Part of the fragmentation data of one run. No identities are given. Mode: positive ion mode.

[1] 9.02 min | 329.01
98.984 <15>
174.992 <36>
176.989 <16>
204.073 <9>
251.000 <56>
252.003 <8>
252.997 <100>
273.818 <12>
284.078 <2>

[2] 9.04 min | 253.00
72.981 <4>
87.902 <4>
90.093 <5>
98.984 <100>
109.890 <5>
129.926 <4>
132.004 <3>
137.056 <4>
174.992 <67>
176.989 <69>
182.202 <4>
203.989 <9>
204.073 <41>
204.158 <6>
228.080 <4>

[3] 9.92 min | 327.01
98.984 <8>
174.992 <31>
181.133 <51>
182.137 <5>
204.073 <6>
251.000 <100>
273.818 <8>
298.191 <3>
309.205 <2>

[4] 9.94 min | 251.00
72.904 <2>
98.984 <70>
135.947 <2>
159.835 <2>
174.992 <100>
175.160 <2>
203.989 <5>
204.073 <20>
204.158 <4>
216.898 <2>

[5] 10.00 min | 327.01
98.984 <9>
174.992 <31>
181.133 <24>
182.136 <3>
204.071 <7>
251.000 <100>
273.818 <2>

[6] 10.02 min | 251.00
87.047 <2>
98.984 <80>
108.845 <2>
110.055 <2>
116.995 <3>
157.004 <2>
161.984 <2>
174.992 <100>
200.137 <2>
203.990 <4>
204.074 <21>
204.159 <4>
217.760 <3>

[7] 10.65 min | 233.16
86.097 <4>
120.081 <76>
132.081 <3>
165.102 <3>
188.143 <100>
204.068 <4>
204.077 <15>
204.162 <2>

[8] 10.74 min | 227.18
86.096 <7>
154.159 <4>
171.113 <3>
180.102 <3>
182.154 <100>
183.157 <7>
199.180 <48>
200.107 <2>
200.183 <3>
204.072 <11>
204.156 <2>
209.117 <5>
209.153 <4>
209.164 <4>

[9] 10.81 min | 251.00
63.078 <2>
67.898 <2>
67.911 <2>
72.107 <2>
98.984 <70>
103.872 <2>
112.988 <2>
113.927 <2>
138.041 <3>
174.992 <100>
183.883 <2>
203.982 <4>
204.066 <20>
204.151 <3>
216.020 <3>
224.023 <2>

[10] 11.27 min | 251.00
64.066 <3>
89.005 <3>
98.984 <78>
139.162 <2>
150.052 <2>
159.969 <2>
167.827 <2>
174.992 <100>
188.966 <3>
195.110 <2>
203.980 <5>
204.064 <23>
204.150 <4>
210.242 <3>
228.010 <3>

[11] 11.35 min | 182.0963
58.022 <4>
71.011 <6>
71.915 <5>
72.104 <5>
76.026 <5>
76.872 <6>
100.937 <5>
107.082 <6>
119.968 <8>
123.890 <5>
133.095 <5>
165.070 <100>
166.073 <10>
174.975 <6>
180.080 <14>
182.096 <15>

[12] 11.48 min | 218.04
101.902 <4>
128.121 <5>
133.948 <5>
168.117 <6>
185.949 <5>
200.034 <100>
203.981 <9>
204.066 <51>
204.150 <8>

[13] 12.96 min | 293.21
129.913 <4>
157.953 <4>
203.986 <5>
204.071 <35>
204.156 <7>
252.297 <4>
257.191 <6>
265.841 <4>
265.852 <4>
265.868 <6>
269.863 <3>
273.818 <44>
275.201 <100>
279.142 <4>
284.078 <7>

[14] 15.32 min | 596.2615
203.981 <2>
204.066 <14>
264.104 <3>
266.000 <2>
273.818 <17>
284.078 <3>
448.508 <3>
479.244 <3>
522.224 <3>
523.233 <70>
524.236 <24>
536.241 <13>
537.248 <100>
538.252 <32>
550.253 <2>
551.264 <21>
552.269 <12>
577.243 <2>
578.250 <4>
581.238 <16>
582.242 <7>

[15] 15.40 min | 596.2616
178.130 <3>
203.983 <6>
204.068 <26>
252.295 <4>
264.104 <4>
265.936 <4>
273.818 <34>
284.079 <6>
309.084 <3>
324.382 <3>
364.380 <3>
380.736 <3>
391.787 <3>
448.524 <7>
485.266 <4>
523.233 <72>
524.236 <28>
536.241 <12>
537.248 <100>
538.253 <39>
551.265 <22>
552.269 <9>
581.239 <16>
582.241 <7>

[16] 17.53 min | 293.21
125.096 <3>
149.096 <2>
159.117 <4>
163.112 <42>
165.127 <3>
167.107 <3>
171.101 <3>
177.127 <9>
185.117 <3>
189.112 <4>
204.085 <15>
204.170 <2>
223.132 <8>
229.195 <4>
231.210 <3>
239.179 <3>
247.205 <4>
249.221 <18>
251.163 <3>
252.297 <2>
252.307 <3>
257.190 <10>
265.849 <2>
272.217 <3>
273.052 <2>
273.819 <4>
275.200 <100>
284.077 <3>

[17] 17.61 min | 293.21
145.102 <3>
149.096 <3>
151.112 <3>
163.112 <42>
165.127 <3>
167.107 <2>
171.102 <3>
177.127 <8>
179.108 <2>
183.139 <3>
203.999 <4>
204.084 <19>
204.169 <4>
222.204 <2>
223.133 <10>
229.195 <2>
237.113 <4>
239.179 <3>
247.205 <8>
249.221 <20>
251.164 <3>
257.190 <11>
264.104 <4>
265.215 <3>
265.935 <3>
273.818 <24>
275.200 <100>
284.077 <4>

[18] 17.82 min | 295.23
173.133 <2>
204.000 <2>
204.085 <11>
241.195 <7>
252.309 <2>
259.206 <14>
273.819 <14>
276.205 <5>
277.217 <100>
284.080 <2>

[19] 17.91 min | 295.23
173.133 <3>
204.002 <2>
204.085 <16>
204.170 <3>
241.195 <6>
252.310 <3>
259.206 <11>
271.931 <2>
272.154 <3>
272.257 <2>
272.288 <3>
272.319 <3>
272.756 <2>
273.052 <4>
273.818 <5>
276.205 <4>
277.216 <100>
284.079 <5>

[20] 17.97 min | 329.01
98.984 <15>
174.992 <36>
176.989 <17>
204.083 <3>
251.000 <55>
252.003 <7>
252.997 <100>

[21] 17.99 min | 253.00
98.984 <100>
174.992 <68>
175.995 <5>
176.989 <72>
204.003 <2>
204.088 <12>
204.172 <3>

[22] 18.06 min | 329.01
98.984 <16>
174.992 <37>
176.989 <19>
204.084 <3>
251.000 <53>
252.003 <7>
252.997 <100>
273.818 <3>

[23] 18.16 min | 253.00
98.984 <100>
174.992 <66>
175.995 <6>
176.989 <60>
204.085 <13>

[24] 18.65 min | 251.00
77.892 <2>
84.919 <2>
98.984 <76>
156.860 <2>
174.992 <100>
187.978 <2>
204.090 <19>

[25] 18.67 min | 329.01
98.984 <15>
174.992 <35>
176.989 <16>
204.090 <9>
251.000 <52>
252.003 <8>
252.997 <100>
273.818 <2>

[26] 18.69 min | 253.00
61.074 <4>
62.921 <3>
94.999 <4>
98.984 <100>
174.992 <71>
176.989 <63>
177.969 <3>
190.093 <4>
204.004 <7>
204.089 <33>
204.173 <6>

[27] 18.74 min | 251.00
62.944 <2>
64.015 <2>
78.032 <2>
86.042 <2>
98.984 <78>
124.847 <2>
129.917 <2>
174.992 <100>
177.897 <2>
199.781 <2>
204.004 <4>
204.089 <22>
204.173 <5>
209.905 <2>
214.259 <2>

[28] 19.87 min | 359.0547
204.091 <8>
273.818 <11>
303.065 <3>
315.065 <81>
316.068 <5>
331.060 <100>
332.063 <6>

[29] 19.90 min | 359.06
204.002 <2>
204.087 <11>
259.077 <3>
264.104 <2>
273.819 <15>
284.079 <3>
303.066 <3>
315.066 <81>
331.060 <100>

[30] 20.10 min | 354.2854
94.045 <4>
103.075 <100>
105.086 <4>
110.935 <4>
119.004 <3>
132.934 <4>
138.869 <4>
175.133 <36>
200.971 <5>
201.180 <5>
204.002 <6>
204.087 <41>
204.172 <8>
205.801 <5>
205.972 <4>
264.103 <7>
265.914 <4>
273.818 <50>
284.079 <10>
302.259 <5>
329.069 <4>
330.867 <4>
337.258 <7>
347.099 <4>

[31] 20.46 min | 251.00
55.925 <4>
58.935 <3>
64.894 <3>
64.942 <3>
71.958 <3>
76.004 <3>
98.984 <72>
106.018 <3>
150.092 <4>
173.064 <3>
174.992 <100>
177.899 <3>
181.143 <3>
182.789 <3>
204.003 <5>
204.087 <32>
204.172 <6>
214.062 <3>
216.850 <3>
218.764 <3>
218.993 <4>
225.099 <3>
243.023 <4>
243.030 <4>

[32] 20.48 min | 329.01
98.984 <11>
174.992 <32>
176.989 <17>
204.004 <2>
204.088 <14>
204.173 <3>
251.000 <52>
252.003 <5>
252.997 <100>
264.104 <2>
268.264 <3>
273.818 <16>
284.078 <3>
311.220 <2>

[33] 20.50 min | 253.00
62.951 <6>
88.884 <6>
98.984 <100>
111.024 <6>
122.938 <6>
132.829 <6>
174.992 <75>
176.989 <71>
198.023 <6>
200.222 <6>
203.932 <6>
204.007 <10>
204.092 <60>
204.177 <13>

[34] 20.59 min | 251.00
98.984 <70>
101.138 <3>
140.011 <3>
170.014 <3>
174.992 <100>
183.900 <4>
200.910 <3>
204.007 <5>
204.091 <26>
204.175 <5>
234.152 <3>
238.954 <3>

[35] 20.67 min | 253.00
56.925 <6>
59.003 <6>
63.064 <6>
66.042 <6>
71.953 <6>
80.015 <6>
88.119 <7>
96.076 <6>
98.984 <100>
170.905 <7>
172.889 <6>
174.992 <69>
176.989 <71>
193.170 <5>
204.010 <9>
204.094 <63>
204.179 <10>
211.979 <6>

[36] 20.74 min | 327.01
98.985 <8>
174.993 <32>
204.093 <9>
251.001 <100>
273.819 <12>
284.079 <2>

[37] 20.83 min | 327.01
98.984 <10>
174.992 <30>
204.008 <2>
204.091 <10>
204.175 <3>
251.000 <100>
272.196 <2>
272.290 <2>
273.819 <3>

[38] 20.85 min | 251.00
98.941 <3>
98.984 <73>
104.899 <3>
112.133 <3>
116.881 <3>
146.949 <3>
161.097 <4>
174.992 <100>
202.867 <3>
204.009 <6>
204.093 <30>
205.218 <4>
211.869 <3>
213.786 <4>
220.977 <3>

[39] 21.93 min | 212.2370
55.994 <5>
69.892 <6>
96.098 <6>
103.994 <6>
115.071 <5>
123.893 <5>
125.050 <5>
133.077 <6>
157.921 <6>
159.850 <5>
204.097 <57>
204.183 <11>
212.237 <100>

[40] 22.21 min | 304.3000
91.054 <3>
204.097 <9>
212.237 <100>
213.241 <13>
264.104 <2>
273.818 <11>
286.958 <2>

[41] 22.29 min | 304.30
91.054 <4>
204.100 <10>
212.237 <100>
213.241 <13>
264.104 <2>
273.818 <13>
286.958 <2>

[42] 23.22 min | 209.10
51.041 <2>
52.069 <2>
68.947 <3>
80.060 <2>
85.032 <2>
85.054 <2>
103.054 <7>
105.034 <7>
109.131 <3>
111.022 <2>
131.049 <100>
141.109 <2>
177.905 <2>
181.101 <19>
191.085 <19>
195.785 <2>
200.119 <2>
204.016 <3>
204.100 <22>
204.139 <2>
204.185 <4>

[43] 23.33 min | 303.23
133.101 <6>
135.117 <8>
147.117 <7>
149.133 <14>
161.132 <19>
163.148 <30>
167.107 <4>
173.133 <5>
175.148 <24>
181.122 <7>
187.148 <5>
189.164 <100>
193.122 <10>
203.179 <32>
204.101 <17>
207.138 <28>
212.237 <32>
221.153 <33>
233.153 <10>
243.174 <9>
243.211 <13>
247.169 <20>
257.190 <8>
257.226 <4>
267.211 <35>
273.051 <4>
273.818 <5>
285.221 <98>

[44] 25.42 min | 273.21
121.101 <2>
139.112 <4>
149.096 <3>
185.117 <9>
203.128 <27>
204.087 <4>
217.143 <57>
244.263 <2>
259.190 <100>

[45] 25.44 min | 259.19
89.051 <1>
90.947 <2>
98.067 <2>
105.086 <1>
129.872 <1>
140.133 <2>
147.850 <1>
151.027 <2>
167.106 <2>
185.117 <12>
186.868 <2>
203.127 <36>
204.002 <2>
204.086 <16>
204.172 <3>
210.843 <1>
217.228 <2>
222.239 <1>
225.175 <2>
234.240 <2>
241.179 <3>
257.119 <1>
259.190 <100>

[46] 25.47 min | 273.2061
121.101 <2>
139.112 <4>
149.096 <3>
185.117 <10>
203.127 <26>
204.089 <3>
217.143 <53>
259.190 <100>

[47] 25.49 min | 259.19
61.079 <1>
64.079 <1>
70.895 <1>
86.949 <1>
94.955 <1>
112.139 <2>
130.926 <1>
148.981 <1>
185.117 <11>
194.961 <1>
201.145 <1>
203.128 <36>
204.002 <3>
204.087 <14>
204.172 <2>
251.010 <1>
252.313 <2>
259.190 <100>

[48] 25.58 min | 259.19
70.898 <2>
84.014 <2>
87.057 <2>
131.851 <2>
133.160 <2>
151.884 <2>
185.117 <11>
203.128 <34>
204.003 <4>
204.088 <19>
204.173 <5>
208.761 <2>
237.034 <2>
241.178 <3>
252.309 <3>
259.190 <100>

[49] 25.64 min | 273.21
139.112 <4>
149.096 <2>
185.117 <9>
203.127 <24>
204.090 <7>
215.047 <3>
217.143 <53>
241.179 <2>
244.263 <5>
259.190 <100>

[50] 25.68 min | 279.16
123.117 <3>
149.023 <100>
167.034 <4>
204.089 <5>
205.085 <13>
222.968 <2>
243.210 <6>
261.221 <15>
261.242 <6>
273.818 <6>

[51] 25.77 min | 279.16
123.117 <2>
149.023 <100>
167.034 <4>
204.093 <6>
205.086 <14>
243.211 <4>
261.221 <12>
261.242 <6>
273.819 <7>

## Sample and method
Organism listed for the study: Bacteria
Mass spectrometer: LTQ Orbitrap
Sample: method: LTQ Orbitrap positive mode; strain: isolate KP018; medium: ISP-2 broth with sea salt; material: fermentation extract (cells and resin, ethyl acetate)
Title: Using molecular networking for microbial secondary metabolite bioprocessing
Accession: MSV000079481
